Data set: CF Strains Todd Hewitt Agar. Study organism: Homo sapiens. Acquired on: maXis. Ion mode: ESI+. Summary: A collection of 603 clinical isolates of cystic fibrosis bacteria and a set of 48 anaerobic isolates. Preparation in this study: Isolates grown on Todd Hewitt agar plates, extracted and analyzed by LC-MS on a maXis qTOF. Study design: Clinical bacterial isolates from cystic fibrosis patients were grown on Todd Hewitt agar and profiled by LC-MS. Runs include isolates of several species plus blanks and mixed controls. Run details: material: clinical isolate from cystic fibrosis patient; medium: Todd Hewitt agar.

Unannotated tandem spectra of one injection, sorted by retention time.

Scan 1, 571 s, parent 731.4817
{"productMz": [105.9162, 119.8518, 184.0707, 195.0035, 211.0997, 229.0952, 267.1316, 312.1135, 353.3069, 389.2594, 537.3438, 563.3603, 589.5231, 590.5248, 591.5327, 592.5410, 606.1955, 632.2990, 650.4847, 671.4658, 672.4709, 673.4686, 686.4429, 687.4399, 728.4973, 728.9971, 729.4982, 731.4792], "relInt": [13, 13, 31, 17, 13, 14, 14, 13, 13, 12, 13, 14, 23, 15, 25, 15, 13, 12, 20, 26, 31, 16, 29, 27, 34, 73, 32, 100]}

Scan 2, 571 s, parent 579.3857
{"productMz": [97.0642, 149.0532, 154.0554, 168.0745, 191.1069, 199.1372, 207.1467, 254.0394, 283.1019, 291.2508, 309.1282, 309.2296, 353.1056, 355.1324, 403.2297, 449.2521, 465.2417, 467.1897, 467.2498, 468.2592, 496.4022, 499.2785, 517.3129, 519.3748, 544.0181, 576.4059, 577.3710, 579.3848], "relInt": [10, 8, 9, 7, 9, 8, 9, 8, 7, 7, 7, 8, 8, 7, 8, 15, 46, 8, 21, 9, 8, 8, 7, 7, 8, 10, 74, 100]}

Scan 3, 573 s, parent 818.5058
{"productMz": [156.1400, 157.1053, 165.0880, 165.1774, 233.1690, 265.2470, 293.1641, 307.1532, 332.1851, 353.2328, 399.2081, 405.2491, 484.1546, 577.5239, 632.4386, 643.4093, 646.5749, 680.4816, 685.4460, 686.4427, 706.4037, 735.5139, 748.0701, 757.4778, 758.4790, 786.4584, 816.4769, 818.5042], "relInt": [9, 7, 7, 7, 7, 7, 13, 7, 8, 8, 7, 10, 7, 10, 7, 8, 7, 8, 14, 11, 7, 8, 7, 9, 12, 7, 9, 100]}

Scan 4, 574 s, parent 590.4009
{"productMz": [72.9326, 109.1002, 117.0563, 131.0691, 136.1263, 177.0848, 177.1140, 181.0899, 210.0667, 227.0744, 251.1830, 285.3506, 305.1494, 310.3077, 320.1648, 329.2057, 348.8895, 366.1514, 370.2455, 405.3080, 419.2406, 477.1462, 478.2765, 479.3416, 545.8741, 587.5443, 588.5555, 590.4000], "relInt": [6, 5, 6, 4, 5, 9, 5, 4, 5, 5, 5, 5, 5, 9, 5, 4, 5, 6, 5, 5, 5, 5, 27, 5, 5, 5, 7, 100]}

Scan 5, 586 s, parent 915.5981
{"productMz": [149.0925, 198.2215, 203.1019, 258.2813, 259.1686, 260.1723, 261.1764, 311.0159, 357.3029, 375.2708, 377.1988, 413.2670, 433.2126, 510.3613, 532.3704, 538.4976, 606.3828, 607.3524, 626.3552, 639.4738, 646.4249, 746.4634, 748.4744, 762.9781, 766.5516, 835.3484, 912.6381, 913.6044], "relInt": [5, 6, 5, 5, 100, 37, 8, 5, 5, 7, 5, 13, 5, 6, 6, 6, 6, 5, 5, 6, 7, 5, 6, 6, 5, 6, 12, 5]}

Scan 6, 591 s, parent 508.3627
{"productMz": [111.1180, 113.0437, 116.1313, 118.0865, 120.0827, 128.0036, 133.0913, 148.9516, 149.0223, 150.0268, 167.0480, 183.2098, 185.0739, 210.0815, 212.0917, 229.0562, 235.1131, 237.1200, 253.1407, 256.2679, 283.2615, 302.3022, 381.3136, 405.3288, 505.3610, 506.3347, 506.3686, 508.3626], "relInt": [5, 6, 4, 14, 5, 4, 4, 4, 100, 15, 4, 4, 3, 5, 3, 4, 4, 4, 3, 9, 5, 4, 3, 4, 4, 5, 5, 4]}

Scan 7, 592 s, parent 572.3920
{"productMz": [104.0058, 109.1028, 123.0416, 174.1386, 175.1369, 193.1198, 195.0794, 202.1201, 220.1325, 248.1292, 253.1063, 257.1671, 266.1353, 309.1810, 317.1655, 348.1358, 349.1649, 400.2408, 401.2554, 448.8165, 457.3049, 459.6840, 460.2653, 512.3760, 513.3676, 569.4320, 570.4299, 572.3908], "relInt": [9, 9, 7, 7, 8, 11, 7, 40, 11, 20, 7, 7, 19, 9, 9, 14, 8, 18, 12, 7, 15, 9, 34, 28, 9, 12, 15, 100]}

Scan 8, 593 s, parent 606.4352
{"productMz": [70.9933, 115.0712, 190.1262, 215.1448, 216.1315, 217.1249, 235.1349, 258.1468, 276.1561, 277.1590, 280.2031, 289.0752, 316.2469, 322.1664, 336.1833, 356.2134, 364.1714, 365.1767, 380.2096, 382.1862, 421.2224, 434.2857, 494.3085, 495.2585, 502.3667, 603.4044, 604.4080, 606.4344], "relInt": [16, 16, 22, 15, 15, 15, 24, 50, 75, 41, 14, 20, 15, 17, 30, 15, 19, 17, 15, 17, 15, 24, 21, 15, 17, 15, 37, 100]}

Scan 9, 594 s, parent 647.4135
{"productMz": [157.1252, 176.1167, 179.1637, 183.0993, 207.1372, 235.1298, 260.1636, 261.1695, 263.1261, 281.1384, 282.1383, 343.2096, 361.2110, 413.2637, 414.2661, 473.2940, 475.2666, 535.2962, 538.3284, 584.4195, 585.4084, 587.3923, 588.3895, 644.4389, 644.5006, 645.3917, 645.4376, 647.4147], "relInt": [18, 12, 12, 12, 11, 37, 47, 13, 30, 38, 16, 15, 25, 15, 15, 12, 15, 16, 14, 13, 14, 20, 14, 18, 11, 13, 27, 100]}

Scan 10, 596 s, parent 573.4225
{"productMz": [169.0460, 177.0875, 185.1118, 193.0834, 193.1218, 195.0657, 202.1257, 207.9720, 220.0910, 241.0689, 247.1028, 248.0941, 248.1279, 249.1144, 249.1341, 331.2334, 332.2155, 348.1303, 359.2286, 377.2419, 443.2790, 460.2641, 461.2953, 462.3029, 465.2368, 512.3696, 513.3687, 573.4209], "relInt": [5, 8, 5, 7, 7, 6, 8, 5, 5, 12, 21, 5, 6, 5, 8, 16, 6, 6, 15, 9, 5, 19, 21, 8, 5, 7, 7, 100]}

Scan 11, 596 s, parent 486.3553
{"productMz": [87.1061, 110.1040, 135.0710, 152.0439, 173.0805, 181.0840, 182.0869, 184.8858, 195.0601, 205.7561, 209.0743, 232.9873, 255.2422, 262.1388, 311.2365, 317.1704, 320.2474, 328.0137, 372.9903, 374.2292, 375.2389, 376.2376, 377.1827, 444.2589, 470.1515, 483.3334, 483.4558, 486.3511], "relInt": [9, 9, 10, 8, 9, 10, 11, 10, 11, 11, 8, 9, 10, 11, 10, 11, 12, 10, 10, 31, 15, 9, 15, 9, 10, 10, 11, 100]}

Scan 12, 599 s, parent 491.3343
{"productMz": [108.0424, 157.0882, 195.8940, 207.1358, 223.1350, 265.1957, 267.0815, 282.1434, 284.8311, 318.7835, 323.1749, 333.1935, 336.0991, 336.9269, 347.1733, 369.2260, 376.2440, 378.2340, 379.2147, 379.7433, 380.2334, 381.2221, 381.7993, 399.7930, 453.3316, 487.7271, 489.4312, 491.3330], "relInt": [13, 11, 11, 11, 10, 11, 10, 10, 13, 14, 11, 11, 10, 11, 12, 10, 12, 12, 22, 11, 12, 19, 20, 12, 10, 11, 10, 100]}

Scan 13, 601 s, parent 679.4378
{"productMz": [125.1052, 153.0578, 195.1042, 221.0874, 229.8329, 237.0761, 239.0899, 240.0898, 255.0842, 269.1608, 279.0872, 312.1496, 313.1594, 330.1643, 353.2045, 381.2731, 423.2831, 465.3329, 477.3209, 551.3278, 565.2961, 577.4562, 607.3890, 617.3989, 619.4187, 637.4785, 677.4120, 679.4363], "relInt": [10, 15, 15, 10, 14, 14, 28, 20, 15, 18, 10, 14, 12, 16, 12, 13, 26, 17, 35, 13, 11, 19, 12, 12, 15, 15, 68, 100]}

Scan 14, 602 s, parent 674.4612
{"productMz": [109.1022, 156.1370, 187.0753, 200.1628, 207.1472, 208.0695, 211.1174, 237.0747, 238.0771, 239.0882, 255.0980, 261.0682, 263.1795, 277.0742, 291.0786, 300.0841, 303.3126, 311.1465, 313.1642, 335.9789, 343.7777, 390.2200, 460.2644, 577.5116, 614.4271, 617.4058, 672.4461, 674.4609], "relInt": [9, 13, 10, 16, 9, 9, 8, 23, 11, 19, 9, 8, 8, 8, 9, 9, 9, 17, 13, 9, 9, 14, 10, 9, 11, 14, 13, 100]}

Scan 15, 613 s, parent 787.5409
{"productMz": [117.0863, 157.1001, 197.1195, 207.1351, 208.9788, 256.7491, 260.1559, 293.1807, 305.1041, 313.1569, 323.1059, 324.2504, 369.1101, 435.2988, 448.2934, 500.3535, 547.2263, 587.3765, 593.4197, 705.5211, 727.5236, 728.5197, 728.5911, 729.5263, 744.4957, 785.5075, 786.0229, 787.5407], "relInt": [13, 12, 11, 11, 10, 13, 11, 13, 13, 11, 10, 11, 10, 11, 14, 10, 10, 10, 17, 13, 36, 19, 11, 14, 10, 14, 14, 100]}

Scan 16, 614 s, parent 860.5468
{"productMz": [74.8997, 108.0793, 274.2745, 342.1632, 378.1855, 380.9482, 381.2121, 388.9323, 391.2092, 415.1788, 415.2192, 417.1599, 421.2545, 438.2324, 472.2132, 527.2971, 563.2230, 640.4324, 675.3497, 691.4383, 692.4456, 694.1044, 800.5206, 801.5471, 856.5604, 857.6005, 858.5345, 860.5463], "relInt": [5, 6, 5, 5, 7, 5, 6, 6, 5, 5, 6, 5, 7, 9, 5, 10, 8, 5, 7, 7, 5, 5, 8, 9, 9, 6, 13, 100]}

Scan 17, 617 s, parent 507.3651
{"productMz": [119.0957, 137.0629, 138.8210, 147.0458, 149.0219, 181.0822, 224.1337, 234.1569, 246.8763, 281.0990, 282.3335, 284.1201, 324.2763, 343.1216, 351.1775, 382.3119, 394.2286, 395.2421, 396.2510, 411.1166, 433.3817, 463.2285, 491.3775, 492.5195, 505.2984, 505.3485, 505.4146, 507.3637], "relInt": [6, 6, 7, 6, 6, 8, 7, 6, 7, 6, 7, 7, 8, 6, 6, 6, 9, 33, 11, 6, 7, 7, 6, 8, 7, 23, 6, 100]}

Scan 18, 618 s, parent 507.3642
{"productMz": [105.0769, 114.0561, 133.0590, 164.1494, 164.9221, 191.0987, 193.0493, 211.0620, 268.2373, 280.1229, 282.2753, 283.1162, 283.1823, 345.0055, 393.2216, 395.2368, 408.3074, 441.2841, 444.2708, 451.2198, 458.2994, 458.4356, 459.2958, 465.3312, 470.3965, 504.7439, 505.3344, 507.3611], "relInt": [12, 13, 18, 16, 12, 15, 16, 15, 13, 14, 16, 12, 12, 13, 13, 36, 14, 13, 11, 14, 13, 12, 14, 13, 11, 15, 24, 100]}

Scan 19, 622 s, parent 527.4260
{"productMz": [102.0546, 115.0199, 132.1046, 133.0270, 133.1050, 176.0694, 190.8983, 211.1662, 215.1628, 226.2247, 233.1145, 314.1715, 327.1966, 341.2056, 342.2677, 372.2838, 377.1749, 388.8618, 424.8736, 455.2916, 470.7719, 501.4490, 507.4095, 510.7601, 524.3318, 525.3326, 525.4368, 527.4261], "relInt": [9, 8, 9, 8, 9, 8, 6, 10, 7, 10, 8, 9, 6, 7, 7, 6, 6, 10, 6, 7, 7, 8, 9, 6, 9, 8, 8, 100]}

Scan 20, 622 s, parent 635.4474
{"productMz": [157.0873, 175.0395, 192.1032, 250.1008, 284.2707, 284.8073, 295.0394, 302.1811, 347.1766, 409.1821, 410.1891, 418.2654, 428.0099, 447.7136, 504.3646, 506.3307, 521.3063, 521.3635, 523.2399, 523.3215, 524.3319, 535.6264, 572.4244, 575.5281, 632.4500, 632.5005, 633.4316, 635.4494], "relInt": [5, 5, 4, 5, 4, 5, 5, 5, 4, 7, 9, 7, 4, 5, 5, 4, 24, 5, 4, 18, 10, 4, 7, 5, 5, 6, 70, 100]}

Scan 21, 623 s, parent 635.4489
{"productMz": [109.0968, 173.1330, 210.0501, 260.1657, 278.1375, 306.1653, 339.3398, 349.2807, 363.1710, 366.2109, 366.2756, 411.1937, 418.2622, 452.3239, 488.3072, 503.3929, 505.2985, 506.3241, 521.3099, 522.3170, 523.3231, 524.3199, 525.3348, 562.4466, 630.7417, 633.0054, 633.4337, 635.4475], "relInt": [3, 4, 3, 3, 3, 3, 3, 4, 7, 3, 3, 6, 3, 3, 4, 3, 3, 3, 17, 5, 26, 4, 4, 3, 4, 3, 59, 100]}

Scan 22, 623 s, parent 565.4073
{"productMz": [111.1139, 204.0802, 246.9673, 259.1831, 282.2802, 283.2841, 295.0980, 299.3058, 307.1091, 309.3193, 310.1821, 310.3106, 311.3130, 327.3390, 330.8537, 330.8863, 349.2436, 350.2325, 363.1770, 364.1748, 377.2616, 377.4499, 378.2707, 382.2609, 419.2426, 562.3416, 563.3626, 565.4113], "relInt": [14, 11, 12, 12, 100, 19, 15, 17, 15, 18, 12, 83, 26, 25, 11, 13, 11, 14, 30, 21, 23, 11, 22, 15, 16, 12, 17, 72]}

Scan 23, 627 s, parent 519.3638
{"productMz": [59.9244, 95.0851, 99.0425, 119.0934, 131.1557, 149.0460, 155.1034, 189.1626, 190.8999, 191.1054, 207.1696, 222.0757, 223.9906, 233.1630, 251.0424, 260.1664, 283.2157, 295.1116, 322.0995, 363.1695, 392.8546, 407.0591, 407.2409, 439.4527, 459.3859, 463.3127, 517.3309, 519.3652], "relInt": [9, 8, 8, 8, 8, 9, 9, 20, 9, 9, 18, 10, 8, 8, 13, 10, 8, 20, 9, 12, 8, 8, 23, 9, 8, 9, 14, 100]}

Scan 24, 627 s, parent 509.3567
{"productMz": [101.0388, 126.0877, 151.0306, 157.0854, 162.9038, 202.0909, 223.0989, 254.2518, 256.2527, 260.1979, 262.7986, 277.1530, 281.2453, 282.2864, 283.2626, 284.2605, 285.0789, 322.2815, 324.8919, 355.8230, 381.4063, 381.8063, 397.2386, 405.4484, 426.7850, 507.3298, 507.4272, 509.3622], "relInt": [14, 13, 11, 14, 11, 11, 14, 16, 13, 12, 12, 11, 14, 11, 11, 13, 18, 12, 12, 13, 22, 11, 14, 17, 14, 13, 13, 100]}

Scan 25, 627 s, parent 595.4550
{"productMz": [115.0007, 115.0817, 132.9902, 190.1213, 192.1380, 216.1055, 217.0856, 220.0953, 234.1031, 236.1330, 253.1563, 262.1071, 264.1208, 282.1311, 289.0094, 304.1400, 305.1224, 310.3156, 312.3191, 319.2551, 350.1273, 352.2695, 406.1792, 463.2537, 519.3116, 592.5584, 593.4260, 595.4512], "relInt": [11, 14, 9, 10, 15, 9, 12, 11, 16, 11, 9, 40, 58, 10, 9, 12, 9, 12, 9, 10, 10, 9, 10, 10, 12, 11, 13, 100]}

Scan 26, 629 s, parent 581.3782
{"productMz": [123.0841, 146.0205, 150.0938, 157.0878, 163.1093, 184.8816, 193.1515, 193.1763, 208.1293, 209.0825, 218.1119, 229.1522, 239.1086, 264.1225, 281.2939, 282.2796, 321.1582, 355.2756, 384.9707, 397.2404, 415.3672, 443.3242, 469.2567, 497.2776, 539.3263, 578.4070, 579.4241, 581.3788], "relInt": [14, 15, 14, 12, 19, 14, 13, 13, 14, 18, 12, 12, 16, 12, 15, 13, 13, 12, 13, 13, 12, 14, 14, 32, 26, 20, 26, 100]}

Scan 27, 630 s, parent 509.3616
{"productMz": [149.0947, 158.9704, 175.0343, 182.8951, 184.8913, 199.0000, 200.1233, 222.1115, 254.1443, 256.2630, 274.2679, 282.2801, 283.2581, 306.9759, 311.2889, 316.7916, 320.1547, 339.1671, 352.8970, 354.1192, 361.7993, 393.3753, 397.2389, 397.3043, 399.2314, 424.8123, 469.4015, 509.3588], "relInt": [6, 6, 7, 7, 9, 6, 7, 6, 8, 8, 7, 7, 13, 6, 7, 7, 7, 6, 6, 6, 6, 8, 19, 7, 6, 6, 6, 100]}

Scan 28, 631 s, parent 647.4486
{"productMz": [126.0610, 137.0674, 173.1013, 187.0887, 196.0190, 203.0644, 216.1378, 250.9882, 260.1212, 261.1803, 287.6830, 294.8926, 316.1797, 321.2120, 346.2735, 399.1648, 422.2151, 423.1949, 477.3424, 534.3290, 535.3221, 538.3324, 539.3483, 548.4559, 587.5803, 645.4882, 645.5453, 647.4470], "relInt": [7, 10, 8, 7, 8, 7, 7, 7, 7, 12, 8, 7, 7, 7, 10, 10, 9, 7, 11, 11, 14, 12, 7, 7, 7, 7, 8, 100]}

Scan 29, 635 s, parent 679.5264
{"productMz": [87.0486, 123.1188, 123.9651, 183.1506, 195.0600, 233.1724, 279.1309, 354.2050, 364.2652, 379.2388, 391.2564, 391.3279, 393.2678, 463.3313, 465.3307, 466.3375, 519.3658, 521.3938, 522.3978, 568.3894, 569.3501, 595.4669, 608.0966, 621.4041, 676.5936, 677.4113, 677.4559, 679.5226], "relInt": [16, 15, 13, 14, 16, 16, 15, 20, 14, 13, 100, 18, 13, 14, 30, 20, 31, 27, 17, 16, 14, 15, 13, 25, 14, 68, 55, 27]}

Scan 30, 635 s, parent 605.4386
{"productMz": [87.0448, 142.9714, 161.0316, 193.1157, 216.1377, 267.1998, 284.8172, 334.3260, 335.2536, 341.1945, 389.2637, 391.2795, 391.3146, 399.2718, 407.2795, 417.2942, 418.2580, 434.2592, 435.3076, 436.3067, 448.3826, 517.4354, 548.4230, 557.3838, 563.3697, 602.4579, 603.4108, 605.4349], "relInt": [13, 10, 12, 13, 10, 11, 11, 10, 11, 9, 9, 13, 16, 10, 19, 9, 10, 10, 24, 18, 11, 10, 10, 10, 10, 10, 41, 100]}
